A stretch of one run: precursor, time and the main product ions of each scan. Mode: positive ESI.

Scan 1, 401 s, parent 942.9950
S, above 33% of base peak | 168.0643	204.0859	264.2685	366.1426	520.5079
M, 8-33% | 138.0555	186.0755	205.0914	265.2730	292.1013	368.1568	435.7609	521.5103	522.5150	542.4857	657.2003	657.2708	864.6439

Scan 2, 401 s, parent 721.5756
S, above 33% of base peak | 184.0728	361.2727	364.2600	542.4970
M, 8-33% | 185.0830	280.2655	362.2764	583.5079	666.4882	667.4912	718.5807	719.5597
W, below 8% | 86.0982	121.0989	204.1794	360.0404	360.9508	520.5162

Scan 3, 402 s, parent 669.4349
S, above 33% of base peak | 138.0554	264.2677
M, 8-33% | 126.0571	140.0598	168.0631	181.0989	183.0652	184.0719	186.0831	189.1087	204.0890	228.9115	265.2698	311.9526	366.1346	613.8738	622.0206	631.6341

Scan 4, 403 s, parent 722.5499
S, above 33% of base peak | 146.9788	184.0747	361.2771	542.4941	543.5014	666.4792
M, 8-33% | 86.0940	266.2822	279.2668	364.2681	484.2768	520.5081	583.5140	584.5284	665.4819	667.4897	719.5631	722.5475

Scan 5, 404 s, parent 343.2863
S, above 33% of base peak | 184.0739	264.2660
M, 8-33% | 265.2721
W, below 8% | 86.0999	95.0170	124.9961	160.0391	163.0496	163.0762	184.0440	185.0725	194.1864	208.2110	262.2533	264.1831	269.9863	343.2898

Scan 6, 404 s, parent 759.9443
S, above 33% of base peak | 184.0742	204.0874	264.2707	274.0935	292.1036	366.1391
M, 8-33% | 126.0568	138.0532	167.0357	168.0655	214.0784	256.0818	265.2708	275.0966	502.5034	520.5147	756.5616	757.5513

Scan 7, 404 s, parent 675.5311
S, above 33% of base peak | 184.0727
M, 8-33% | 186.0779	675.5403
W, below 8% | 84.0485	125.0017	159.0912	164.0613	185.0883	309.0052	311.2491	322.9907	381.7374	537.5531	612.2205	657.4382	657.4633	673.2079	673.5256

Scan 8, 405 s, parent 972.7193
S, above 33% of base peak | 264.2676	630.6147
M, 8-33% | 252.2681	265.2713	282.2827	412.7144	542.4937	630.5632	631.6213	648.5772	648.6220	725.5669	954.7516	955.7427	956.7062	968.7073	969.6713	971.0356

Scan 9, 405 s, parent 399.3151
S, above 33% of base peak | 95.0826	103.0012	117.9635	184.0592	237.9943	287.1658	301.2074	366.9974	370.2395	378.0098	379.2451	379.7561	380.2620	388.2590	389.7550	390.2637	392.2727
M, 8-33% | 135.1154

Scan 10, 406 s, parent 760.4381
S, above 33% of base peak | 184.0714	264.2683	274.0941	366.1390
M, 8-33% | 138.0554	168.0655	185.0762	186.0742	204.0859	275.0931	292.1017	520.5098	521.5079	657.2424	756.5572	757.5559
W, below 8% | 282.2712	502.5011

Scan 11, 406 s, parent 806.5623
S, above 33% of base peak | 184.0731
W, below 8% | 86.0981	100.9492	125.0005	254.0474	366.1431	433.2452	452.2320	492.2883	502.4918	523.1835	622.4981	681.7795	698.3376	802.6246	803.4809	803.5350	803.5812

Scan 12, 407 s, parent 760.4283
S, above 33% of base peak | 138.0553	184.0728	204.0860	264.2686	274.0912	292.1026	366.1382
M, 8-33% | 126.0549	167.0337	168.0660	186.0753	265.2756	282.2794	367.1474	520.5067	521.5130	657.2297	757.5558

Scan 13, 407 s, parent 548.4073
S, above 33% of base peak | 548.4109
M, 8-33% | 80.9542	140.0687	155.0135	198.9659	361.2840	376.3943	394.3996	395.4030	400.2752	474.3993	491.1297	507.3885	528.0355	531.4072
W, below 8% | 397.1225	495.3516	530.4146

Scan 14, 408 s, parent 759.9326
S, above 33% of base peak | 138.0565	184.0736	204.0871	264.2669	274.0920
M, 8-33% | 126.0547	168.0650	185.0789	214.0850	265.2723	275.0993	282.2788	292.0959	366.1431	502.5016	520.5148	657.2286	756.5490

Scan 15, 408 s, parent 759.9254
S, above 33% of base peak | 184.0719	204.0875	264.2684	274.0903	366.1382
M, 8-33% | 126.0546	138.0562	167.0319	168.0672	185.0745	186.0753	275.0957	292.1035	520.5057	538.5225	657.2325	756.5607	757.5569

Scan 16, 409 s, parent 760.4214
S, above 33% of base peak | 184.0736	264.2701	274.0914
M, 8-33% | 121.0304	138.0562	168.0640	204.0866	214.0807	292.1043	366.1373	520.5035	538.5140	657.2288	756.5541
W, below 8% | 197.0460	232.0813	275.0885	521.5120

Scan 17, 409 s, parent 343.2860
S, above 33% of base peak | 184.0726	264.2686
M, 8-33% | 125.0017
W, below 8% | 82.0669	85.0659	85.1024	95.0868	135.0824	161.1305	163.0728	166.1493	184.0369	245.1058	256.2393	264.1342	265.2717	266.2791	282.8867

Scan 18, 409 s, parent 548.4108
S, above 33% of base peak | 376.3909	548.4083
M, 8-33% | 110.0214	173.0229	186.1199	215.1460	274.0329	300.0850	371.2432	378.4059	394.3676	394.4084	395.4024	461.2736	473.6623	476.7740	528.5125	537.8223

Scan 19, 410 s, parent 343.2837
S, above 33% of base peak | 184.0724	264.2684
M, 8-33% | 124.9979	186.0769	265.2764
W, below 8% | 85.1025	86.0827	97.1060	113.1324	117.0064	163.0764	184.0347	193.9732	256.2702	262.2548	280.9426	319.3979	320.0663

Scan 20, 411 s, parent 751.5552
S, above 33% of base peak | 184.0737	361.2776	385.2736	390.2764	609.5219	748.5320	749.5397	751.5544
M, 8-33% | 91.0527	119.0848	124.9987	359.2596	364.2607	366.1451	387.2788	508.2839	610.5249	725.5872

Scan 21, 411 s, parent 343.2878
S, above 33% of base peak | 184.0737	264.2701
M, 8-33% | 256.2620	265.2762	343.2832
W, below 8% | 90.9779	97.1016	109.1010	124.9962	163.0732	185.0623	185.0776	265.2494	266.2791	292.1922	322.2703	341.2302	341.2657

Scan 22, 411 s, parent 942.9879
S, above 33% of base peak | 204.0878	264.2684	274.0957	366.1387	520.5029
M, 8-33% | 138.0556	184.0730	186.0788	197.0437	205.0890	265.2705	275.0899	292.1090	367.1371	521.5203	604.6135	657.2451	844.8119

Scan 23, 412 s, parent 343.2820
S, above 33% of base peak | 184.0737	264.2686
M, 8-33% | 185.0747	186.0775	265.2705
W, below 8% | 83.0872	85.1020	107.0823	109.0927	124.9992	163.0765	236.2348	239.2089	255.7378	257.2611	262.2522	264.1280	341.2511

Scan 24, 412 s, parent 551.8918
S, above 33% of base peak | 377.4000	549.4164
M, 8-33% | 129.1511	145.0760	162.9329	184.0700	237.0181	266.0389	302.1768	371.2742	376.3970	394.3994	474.3775	505.8029	514.3534	548.4305	549.0513	551.8969

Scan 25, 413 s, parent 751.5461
S, above 33% of base peak | 184.0730	361.2747
M, 8-33% | 125.0033	131.0843	139.0578	145.1034	203.1748	279.2717	362.2747	364.2554	385.2663	387.2960	390.2802	569.4550	607.5093	609.5246	748.5274	749.5359

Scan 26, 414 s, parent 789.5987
S, above 33% of base peak | 184.0720	214.0857
M, 8-33% | 185.0795	264.2641	366.1364	462.2291	557.2864	666.4814	666.5249	725.5588	786.5901	787.5374
W, below 8% | 145.0229	440.1956	498.3205	667.4753	722.5468	785.5554

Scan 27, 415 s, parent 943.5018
S, above 33% of base peak | 168.0658	204.0866	264.2681	366.1406	520.5126	657.2377
M, 8-33% | 126.0539	138.0547	186.0788	265.2594	274.0903	282.2775	283.2787	292.0991	367.1523	604.5921	725.5536	731.2933

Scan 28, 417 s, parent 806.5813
S, above 33% of base peak | 184.0732
M, 8-33% | 806.5746
W, below 8% | 86.0962	124.9979	138.0576	155.0124	185.0800	225.0540	264.2726	348.1793	466.2430	478.3185	518.2558	521.2521	566.7192	688.9059	746.5099	803.3686

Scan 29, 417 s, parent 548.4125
S, above 33% of base peak | 548.4092
M, 8-33% | 155.0085	376.3892	394.4044	461.2571	514.7087	521.1454	532.2943
W, below 8% | 98.9787	118.0855	172.8801	244.8994	298.3510	381.7322	387.2970	391.2587	421.2716	478.3315

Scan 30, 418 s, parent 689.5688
S, above 33% of base peak | 184.0724
M, 8-33% | 549.4880	689.5587
W, below 8% | 138.0538	183.0006	185.0707	189.0453	198.9304	280.2630	297.1784	298.1182	339.3016	430.7205	443.2059	551.4221	606.9511	687.4417	687.5148

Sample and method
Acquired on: impact
Method: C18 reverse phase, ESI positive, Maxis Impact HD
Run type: blank
Data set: Malawi Legume Study
MassIVE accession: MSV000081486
